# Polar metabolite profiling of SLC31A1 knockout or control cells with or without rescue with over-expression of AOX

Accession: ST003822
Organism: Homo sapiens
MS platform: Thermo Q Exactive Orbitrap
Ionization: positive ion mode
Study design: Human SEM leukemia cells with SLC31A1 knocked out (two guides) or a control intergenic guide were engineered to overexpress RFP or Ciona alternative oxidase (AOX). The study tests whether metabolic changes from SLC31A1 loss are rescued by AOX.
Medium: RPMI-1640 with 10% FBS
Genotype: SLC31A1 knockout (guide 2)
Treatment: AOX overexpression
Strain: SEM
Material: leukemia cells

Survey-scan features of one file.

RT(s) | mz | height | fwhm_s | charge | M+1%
110 | 352.131 | 1.8e5 | 21 | - | -
110 | 755.567 | 1.5e5 | 31 | - | -
110 | 728.552 | 1.2e5 | 34 | - | -
110 | 337.102 | 1.2e5 | 30 | - | -
110 | 731.572 | 9.4e4 | 67 | - | -
110 | 270.103 | 8.5e4 | 15 | - | -
110 | 466.328 | 7.3e4 | 15 | - | -
111 | 403.123 | 2.1e5 | 42 | - | -
111 | 237.196 | 1.3e5 | 45 | - | -
111 | 82.955 | 1.2e5 | 24 | - | -
111 | 866.653 | 9.7e4 | 42 | 1 | 73
111 | 81.618 | 9.2e4 | 30 | - | -
111 | 648.625 | 8.9e4 | 42 | - | -
111 | 312.114 | 8.3e4 | 31 | - | -
111 | 722.591 | 7.9e4 | 31 | - | -
111 | 139.075 | 7.8e4 | 27 | - | -
111 | 84.064 | 6.7e4 | 37 | - | -
111 | 277.237 | 6.1e4 | 13 | - | -
113 | 520.332 | 1.2e5 | 12 | - | -
113 | 195.138 | 8.7e4 | 30 | - | -
114 | 811.662 | 1.8e5 | 46 | - | -
114 | 476.305 | 1.7e5 | 13 | - | -
114 | 501.115 | 1.6e5 | 28 | - | -
114 | 702.534 | 1.4e5 | 40 | - | -
114 | 487.099 | 1.1e5 | 22 | - | -
114 | 272.222 | 5.2e4 | 18 | - | -
116 | 432.279 | 1.9e5 | 22 | - | -
116 | 378.986 | 1.3e5 | 21 | - | -
116 | 278.094 | 7.7e4 | 19 | - | -
116 | 649.628 | 7.5e4 | 10 | - | -
116 | 90.514 | 4.7e4 | 12 | - | -
117 | 214.180 | 1.2e5 | 60 | - | -
117 | 234.149 | 7.1e4 | 10 | - | -
119 | 732.580 | 1.4e5 | 25 | - | -
119 | 356.013 | 1.4e5 | 12 | - | -
119 | 179.126 | 9.7e4 | 98 | - | -
119 | 241.170 | 7.8e4 | 9 | - | -
120 | 388.253 | 2.3e5 | 22 | - | -
120 | 163.133 | 1.8e5 | 24 | - | -
120 | 250.063 | 1.7e5 | 15 | - | -
120 | 330.053 | 1.7e5 | 25 | - | -
120 | 473.082 | 1.5e5 | 24 | - | -
120 | 285.094 | 1.0e5 | 49 | - | -
120 | 972.726 | 8.6e4 | 25 | - | -
120 | 217.107 | 7.6e4 | 55 | - | -
120 | 91.054 | 7.3e4 | 27 | - | -
120 | 114.037 | 6.1e4 | 6 | - | -
120 | 297.134 | 5.9e4 | 25 | - | -
122 | 758.593 | 9.4e4 | 31 | - | -
122 | 225.196 | 7.8e4 | 33 | - | -
123 | 357.087 | 1.8e5 | 24 | - | -
123 | 380.036 | 1.5e5 | 25 | - | -
123 | 373.060 | 7.2e4 | 12 | - | -
123 | 191.143 | 5.6e4 | 15 | - | -
123 | 433.330 | 5.6e4 | 18 | - | -
125 | 237.169 | 2.2e5 | 24 | - | -
125 | 309.126 | 2.1e5 | 25 | - | -
125 | 514.138 | 7.7e4 | 16 | - | -
125 | 450.321 | 6.7e4 | 9 | - | -
125 | 973.730 | 5.7e4 | 13 | - | -
126 | 302.243 | 1.4e5 | 12 | - | -
126 | 180.175 | 1.2e5 | 15 | - | -
126 | 274.274 | 1.2e5 | 31 | - | -
126 | 223.180 | 1.1e5 | 31 | - | -
126 | 208.170 | 9.7e4 | 24 | - | -
126 | 517.121 | 9.5e4 | 9 | - | -
126 | 216.196 | 8.9e4 | 46 | - | -
126 | 468.973 | 6.6e4 | 14 | - | -
128 | 252.098 | 2.4e5 | 13 | - | -
128 | 220.108 | 2.1e5 | 39 | - | -
128 | 475.091 | 2.0e5 | 22 | 1 | 34
128 | 198.185 | 1.9e5 | 27 | - | -
128 | 236.047 | 1.5e5 | 21 | - | -
128 | 180.102 | 1.2e5 | 36 | - | -
128 | 245.103 | 1.2e5 | 39 | - | -
128 | 158.118 | 4.3e4 | 9 | - | -
129 | 193.061 | 3.9e5 | 34 | - | -
129 | 193.144 | 2.6e5 | 13 | - | -
129 | 331.139 | 1.5e5 | 45 | - | -
129 | 223.154 | 8.4e4 | 10 | - | -
131 | 212.165 | 3.6e5 | 12 | - | -
131 | 207.124 | 2.8e5 | 21 | - | -
131 | 122.096 | 2.3e5 | 107 | - | -
131 | 516.008 | 1.3e5 | 10 | - | -
131 | 193.134 | 5.9e4 | 9 | - | -
132 | 232.108 | 4.5e5 | 19 | 1 | 14
132 | 230.092 | 2.7e5 | 12 | - | -
132 | 344.227 | 2.4e5 | 21 | - | -
132 | 427.094 | 1.7e5 | 12 | - | -
132 | 230.175 | 1.6e5 | 12 | - | -
132 | 451.062 | 9.0e4 | 10 | - | -
132 | 271.117 | 6.5e4 | 9 | - | -
132 | 327.200 | 6.4e4 | 9 | - | -
132 | 142.123 | 5.4e4 | 21 | - | -
134 | 231.124 | 4.0e5 | 13 | - | -
134 | 277.081 | 3.7e5 | 15 | - | -
134 | 299.063 | 1.7e5 | 10 | - | -
134 | 250.132 | 1.7e5 | 10 | - | -
134 | 224.029 | 1.4e5 | 9 | - | -
134 | 165.102 | 1.3e5 | 21 | - | -
134 | 817.644 | 1.1e5 | 80 | - | -
134 | 100.063 | 9.5e4 | 15 | - | -
134 | 156.138 | 8.2e4 | 51 | - | -
134 | 128.143 | 7.6e4 | 30 | - | -
134 | 826.662 | 6.9e4 | 12 | - | -
134 | 314.160 | 6.5e4 | 21 | - | -
134 | 774.533 | 6.3e4 | 12 | - | -
135 | 222.032 | 4.6e5 | 9 | - | -
135 | 775.633 | 3.7e5 | 63 | 1 | 28
135 | 300.201 | 3.0e5 | 13 | - | -
135 | 216.123 | 2.5e5 | 37 | - | -
135 | 247.119 | 2.3e5 | 16 | - | -
135 | 283.175 | 2.0e5 | 13 | - | -
135 | 176.082 | 1.7e5 | 43 | - | -
135 | 842.653 | 1.5e5 | 61 | 1 | 69
135 | 249.124 | 1.4e5 | 10 | - | -
135 | 260.103 | 1.1e5 | 52 | - | -
135 | 223.140 | 9.9e4 | 6 | - | -
135 | 259.150 | 9.4e4 | 7 | - | -
135 | 240.143 | 8.0e4 | 40 | - | -
135 | 251.175 | 7.6e4 | 13 | - | -
135 | 870.686 | 7.5e4 | 42 | - | -
135 | 219.057 | 7.5e4 | 13 | - | -
137 | 445.051 | 4.6e5 | 10 | 1 | 20
137 | 446.991 | 2.0e5 | 10 | - | -
137 | 196.097 | 1.3e5 | 15 | - | -
137 | 870.988 | 1.1e5 | 9 | - | -
137 | 344.084 | 9.3e4 | 7 | - | -
137 | 892.672 | 5.3e4 | 9 | - | -
138 | 256.175 | 4.0e5 | 9 | - | -
138 | 369.037 | 2.7e5 | 7 | - | -
138 | 310.103 | 2.7e5 | 9 | - | -
138 | 528.180 | 2.6e5 | 7 | - | -
138 | 198.149 | 2.5e5 | 9 | - | -
138 | 405.139 | 2.5e5 | 40 | 1 | 22
138 | 261.087 | 2.4e5 | 36 | - | -
138 | 227.103 | 2.0e5 | 12 | - | -
138 | 365.007 | 1.8e5 | 6 | - | -
138 | 87.735 | 1.5e5 | 13 | - | -
138 | 367.004 | 1.3e5 | 6 | - | -
138 | 355.171 | 1.2e5 | 13 | - | -
138 | 220.072 | 1.2e5 | 19 | - | -
138 | 336.064 | 9.9e4 | 13 | - | -
138 | 275.114 | 9.9e4 | 43 | - | -
138 | 462.966 | 9.5e4 | 6 | - | -
138 | 315.010 | 9.3e4 | 13 | - | -
138 | 198.113 | 8.7e4 | 31 | - | -
138 | 447.096 | 8.1e4 | 6 | - | -
138 | 216.159 | 7.5e4 | 16 | - | -
138 | 421.016 | 7.3e4 | 7 | - | -
138 | 180.077 | 7.3e4 | 9 | - | -
138 | 400.242 | 6.8e4 | 18 | - | -
138 | 136.076 | 6.3e4 | 7 | - | -
138 | 431.100 | 5.6e4 | 13 | - | -
138 | 152.107 | 4.8e4 | 12 | - | -
140 | 211.108 | 4.4e5 | 15 | - | -
140 | 449.111 | 2.6e5 | 12 | - | -
140 | 409.030 | 2.6e5 | 7 | - | -
140 | 293.124 | 2.4e5 | 51 | - | -
140 | 398.046 | 2.3e5 | 15 | - | -
140 | 215.139 | 2.3e5 | 9 | - | -
140 | 461.009 | 1.4e5 | 10 | - | -
140 | 439.026 | 1.3e5 | 16 | - | -
140 | 174.149 | 1.3e5 | 25 | - | -
140 | 787.659 | 1.0e5 | 28 | - | -
140 | 308.069 | 1.0e5 | 11 | - | -
140 | 264.098 | 1.0e5 | 30 | - | -
140 | 343.039 | 8.3e4 | 10 | - | -
140 | 437.046 | 8.2e4 | 18 | - | -
140 | 802.661 | 7.3e4 | 22 | - | -
140 | 194.085 | 7.0e4 | 7 | - | -
140 | 846.660 | 5.6e4 | 7 | - | -
141 | 276.097 | 1.9e5 | 63 | - | -
141 | 283.030 | 1.8e5 | 19 | - | -
143 | 241.082 | 3.3e5 | 15 | - | -
143 | 212.149 | 3.0e5 | 19 | - | -
143 | 394.069 | 1.2e5 | 19 | - | -
143 | 167.073 | 1.2e5 | 22 | - | -
143 | 177.112 | 1.1e5 | 31 | - | -
143 | 586.122 | 7.1e4 | 14 | - | -
144 | 370.045 | 4.5e5 | 15 | 1 | 17
144 | 138.079 | 1.5e5 | 43 | - | -
144 | 181.097 | 1.3e5 | 55 | - | -
144 | 386.020 | 1.2e5 | 25 | - | -
144 | 364.059 | 6.4e4 | 15 | - | -
144 | 297.134 | 6.0e4 | 9 | - | -
144 | 161.165 | 6.0e4 | 15 | - | -
146 | 255.061 | 1.7e5 | 21 | - | -
146 | 312.114 | 6.6e4 | 12 | - | -
146 | 342.092 | 5.1e4 | 9 | - | -
147 | 136.063 | 2.1e5 | 16 | - | -
147 | 208.016 | 1.9e5 | 16 | - | -
147 | 221.056 | 1.8e5 | 22 | - | -
147 | 168.079 | 1.6e5 | 49 | - | -
147 | 167.087 | 1.3e5 | 34 | - | -
147 | 199.097 | 1.2e5 | 31 | - | -
147 | 268.960 | 1.1e5 | 31 | - | -
147 | 522.081 | 9.2e4 | 18 | - | -
147 | 211.045 | 8.7e4 | 15 | - | -
147 | 181.026 | 7.7e4 | 9 | - | -
147 | 341.140 | 7.7e4 | 9 | - | -
147 | 413.125 | 6.9e4 | 15 | - | -
147 | 300.071 | 6.6e4 | 14 | - | -
147 | 131.060 | 6.1e4 | 8 | - | -
147 | 373.061 | 5.3e4 | 12 | - | -
147 | 136.112 | 5.2e4 | 9 | - | -
149 | 148.087 | 2.7e5 | 52 | - | -
149 | 294.054 | 1.8e5 | 34 | - | -
149 | 169.133 | 1.5e5 | 31 | - | -
149 | 377.094 | 1.1e5 | 16 | - | -
149 | 172.097 | 9.3e4 | 36 | - | -
149 | 214.107 | 8.2e4 | 34 | - | -
149 | 234.077 | 7.7e4 | 25 | - | -
149 | 167.154 | 5.4e4 | 10 | - | -
150 | 355.112 | 3.8e5 | 34 | 1 | 19
150 | 238.118 | 1.8e5 | 56 | - | -
150 | 568.990 | 8.1e4 | 25 | - | -
150 | 113.107 | 6.7e4 | 45 | - | -
150 | 788.535 | 6.5e4 | 7 | - | -
152 | 202.108 | 8.6e4 | 30 | - | -
152 | 478.090 | 8.1e4 | 30 | - | -
152 | 84.064 | 6.7e4 | 21 | - | -
153 | 104.071 | 3.5e5 | 113 | - | -
153 | 170.100 | 2.6e5 | 36 | - | -
153 | 295.091 | 1.7e5 | 68 | - | -
153 | 167.074 | 1.7e5 | 64 | - | -
153 | 261.048 | 8.1e4 | 15 | - | -
153 | 167.024 | 6.5e4 | 12 | - | -
153 | 812.539 | 6.2e4 | 12 | - | -
153 | 371.107 | 6.1e4 | 9 | - | -
155 | 323.086 | 3.8e5 | 24 | - | -
155 | 351.081 | 3.7e5 | 24 | 1 | 17
155 | 388.056 | 2.1e5 | 24 | - | -
155 | 206.092 | 2.0e5 | 66 | - | -
155 | 248.103 | 2.0e5 | 67 | - | -
155 | 89.060 | 1.3e5 | 37 | - | -
155 | 133.086 | 1.3e5 | 37 | - | -
155 | 721.502 | 6.1e4 | 9 | - | -
155 | 198.076 | 5.8e4 | 9 | - | -
156 | 431.035 | 3.9e5 | 33 | - | -
156 | 130.086 | 2.3e5 | 42 | - | -
156 | 421.134 | 2.0e5 | 40 | - | -
156 | 376.058 | 1.5e5 | 40 | - | -
156 | 348.083 | 9.3e4 | 22 | - | -
156 | 298.111 | 4.9e4 | 10 | - | -
158 | 349.149 | 1.2e5 | 40 | - | -
158 | 183.113 | 1.1e5 | 33 | - | -
158 | 188.055 | 9.9e4 | 40 | - | -
158 | 731.538 | 6.4e4 | 6 | - | -
158 | 213.123 | 5.8e4 | 13 | - | -
161 | 212.055 | 1.4e5 | 52 | - | -
161 | 283.092 | 1.3e5 | 10 | - | -
161 | 229.154 | 8.8e4 | 49 | - | -
162 | 251.102 | 4.3e5 | 21 | - | -
162 | 152.082 | 2.7e5 | 19 | - | -
162 | 164.082 | 2.6e5 | 86 | - | -
162 | 166.051 | 1.9e5 | 18 | - | -
162 | 298.096 | 1.4e5 | 21 | - | -
162 | 151.050 | 1.3e5 | 36 | - | -
164 | 146.980 | 2.7e5 | 36 | - | -
164 | 172.087 | 1.2e5 | 38 | - | -
164 | 227.066 | 9.9e4 | 24 | - | -
164 | 751.537 | 8.7e4 | 13 | - | -
164 | 487.193 | 8.5e4 | 6 | - | -
164 | 306.108 | 7.2e4 | 13 | - | -
165 | 278.113 | 3.3e5 | 64 | - | -
165 | 208.108 | 2.8e5 | 67 | - | -
165 | 190.107 | 1.9e5 | 38 | - | -
165 | 166.111 | 1.7e5 | 40 | - | -
165 | 265.129 | 1.4e5 | 46 | - | -
165 | 475.073 | 1.1e5 | 15 | - | -
165 | 135.055 | 1.0e5 | 27 | - | -
165 | 244.119 | 9.9e4 | 46 | - | -
165 | 79.041 | 9.9e4 | 40 | - | -
165 | 249.087 | 9.6e4 | 45 | - | -
165 | 297.126 | 9.5e4 | 36 | - | -
165 | 506.085 | 9.5e4 | 21 | - | -
165 | 153.102 | 9.5e4 | 37 | - | -
165 | 622.068 | 8.9e4 | 24 | - | -
165 | 124.076 | 8.9e4 | 31 | - | -
165 | 180.077 | 8.4e4 | 27 | - | -
165 | 193.159 | 6.5e4 | 21 | - | -
167 | 304.299 | 4.6e5 | 34 | - | -
167 | 266.113 | 4.0e5 | 43 | - | -
167 | 554.104 | 3.1e5 | 28 | 1 | 29
167 | 166.085 | 2.1e5 | 18 | - | -
167 | 134.081 | 1.9e5 | 18 | - | -
167 | 166.074 | 1.7e5 | 35 | - | -
167 | 513.155 | 1.7e5 | 10 | - | -
167 | 552.141 | 1.5e5 | 10 | - | -
167 | 295.139 | 1.4e5 | 40 | - | -
167 | 168.098 | 1.3e5 | 40 | - | -
167 | 341.042 | 1.3e5 | 18 | - | -
167 | 149.077 | 1.2e5 | 15 | - | -
167 | 106.052 | 1.1e5 | 31 | - | -
167 | 317.097 | 1.0e5 | 13 | - | -
167 | 113.107 | 1.0e5 | 31 | - | -
167 | 721.502 | 9.7e4 | 18 | - | -
167 | 110.071 | 9.2e4 | 7 | - | -
167 | 95.060 | 8.0e4 | 37 | - | -
168 | 500.196 | 4.0e5 | 12 | 1 | 21
168 | 168.101 | 2.6e5 | 38 | - | -
168 | 351.165 | 2.4e5 | 45 | - | -
168 | 166.082 | 2.1e5 | 13 | - | -
168 | 150.068 | 2.0e5 | 41 | - | -
168 | 134.047 | 1.8e5 | 37 | - | -
168 | 278.074 | 1.7e5 | 13 | - | -
168 | 270.109 | 1.6e5 | 37 | - | -
168 | 332.330 | 1.6e5 | 39 | - | -
168 | 127.055 | 1.5e5 | 10 | - | -
168 | 299.086 | 1.3e5 | 34 | - | -
168 | 281.113 | 1.3e5 | 34 | - | -
168 | 191.095 | 1.0e5 | 34 | - | -
168 | 782.597 | 8.7e4 | 13 | - | -
168 | 228.087 | 8.7e4 | 21 | - | -
168 | 209.092 | 8.3e4 | 42 | - | -
168 | 339.081 | 8.1e4 | 12 | - | -
170 | 166.108 | 4.2e5 | 9 | - | -
170 | 197.092 | 3.8e5 | 58 | - | -
170 | 166.156 | 3.6e5 | 7 | - | -
170 | 267.097 | 2.2e5 | 39 | - | -
170 | 524.097 | 2.0e5 | 27 | - | -
170 | 136.063 | 1.8e5 | 13 | - | -
170 | 229.070 | 1.4e5 | 33 | - | -
170 | 404.155 | 1.4e5 | 24 | - | -
170 | 166.113 | 1.3e5 | 21 | - | -
170 | 202.180 | 1.2e5 | 49 | - | -
170 | 236.103 | 1.1e5 | 64 | - | -
170 | 80.049 | 1.1e5 | 50 | - | -
170 | 157.170 | 1.0e5 | 45 | - | -
170 | 266.076 | 9.0e4 | 31 | - | -
170 | 233.092 | 8.9e4 | 16 | - | -
170 | 324.064 | 8.1e4 | 16 | - | -
170 | 385.087 | 7.9e4 | 18 | - | -
170 | 151.076 | 7.7e4 | 27 | - | -
171 | 196.060 | 3.0e5 | 94 | - | -
171 | 170.118 | 1.9e5 | 38 | - | -
171 | 208.154 | 1.8e5 | 40 | - | -
171 | 240.080 | 1.5e5 | 18 | - | -
171 | 590.099 | 1.2e5 | 15 | - | -
171 | 199.071 | 1.2e5 | 42 | - | -
171 | 305.303 | 1.0e5 | 40 | - | -
171 | 188.128 | 9.8e4 | 27 | - | -
171 | 237.170 | 9.2e4 | 16 | - | -
171 | 171.065 | 8.2e4 | 10 | - | -
171 | 279.158 | 7.3e4 | 10 | - | -
171 | 313.142 | 6.7e4 | 9 | - | -
171 | 245.194 | 6.5e4 | 9 | - | -
173 | 211.071 | 2.9e5 | 50 | - | -
173 | 339.128 | 1.9e5 | 32 | - | -
173 | 477.106 | 1.1e5 | 62 | - | -
173 | 226.082 | 1.0e5 | 10 | - | -
173 | 336.108 | 8.2e4 | 10 | - | -
173 | 139.050 | 6.7e4 | 9 | - | -
174 | 280.129 | 2.0e5 | 27 | - | -
174 | 141.055 | 1.5e5 | 16 | - | -
174 | 136.063 | 1.4e5 | 9 | - | -
174 | 273.060 | 1.3e5 | 31 | - | -
174 | 547.060 | 8.3e4 | 22 | - | -
174 | 201.059 | 7.6e4 | 9 | - | -
176 | 253.082 | 2.5e5 | 16 | - | -
176 | 298.139 | 1.1e5 | 24 | - | -
176 | 170.092 | 1.0e5 | 6 | - | -
176 | 237.087 | 9.0e4 | 31 | - | -
177 | 268.093 | 2.5e5 | 25 | - | -
177 | 184.084 | 1.8e5 | 21 | - | -
177 | 228.098 | 1.5e5 | 24 | - | -
177 | 129.102 | 1.2e5 | 100 | - | -
177 | 321.118 | 1.1e5 | 36 | - | -
177 | 257.113 | 9.4e4 | 22 | - | -
179 | 172.060 | 1.7e5 | 15 | - | -
179 | 194.092 | 1.6e5 | 49 | - | -
179 | 166.121 | 1.4e5 | 25 | - | -
179 | 185.045 | 1.4e5 | 25 | - | -
179 | 243.112 | 1.2e5 | 13 | - | -
179 | 86.060 | 7.7e4 | 36 | - | -
179 | 230.066 | 6.6e4 | 13 | - | -
180 | 188.092 | 2.5e5 | 40 | - | -
180 | 255.108 | 1.6e5 | 22 | - | -
180 | 194.118 | 1.3e5 | 74 | - | -
180 | 138.055 | 1.3e5 | 63 | - | -
180 | 280.100 | 1.2e5 | 43 | - | -
180 | 455.086 | 1.2e5 | 21 | - | -
180 | 498.879 | 1.1e5 | 22 | - | -
180 | 198.076 | 1.1e5 | 35 | - | -
180 | 97.076 | 1.0e5 | 13 | - | -
181 | 166.039 | 4.2e5 | 13 | - | -
181 | 159.076 | 3.3e5 | 57 | - | -
181 | 239.102 | 3.0e5 | 31 | - | -
181 | 269.113 | 2.8e5 | 63 | - | -
181 | 148.063 | 2.6e5 | 25 | - | -
181 | 199.108 | 1.9e5 | 30 | - | -
181 | 218.102 | 1.6e5 | 24 | - | -
181 | 149.065 | 1.3e5 | 35 | - | -
181 | 225.087 | 1.1e5 | 50 | - | -
181 | 312.118 | 1.0e5 | 38 | - | -
181 | 289.102 | 9.7e4 | 28 | - | -
181 | 277.129 | 9.5e4 | 62 | - | -
181 | 283.175 | 9.4e4 | 18 | - | -
181 | 161.165 | 8.3e4 | 24 | - | -
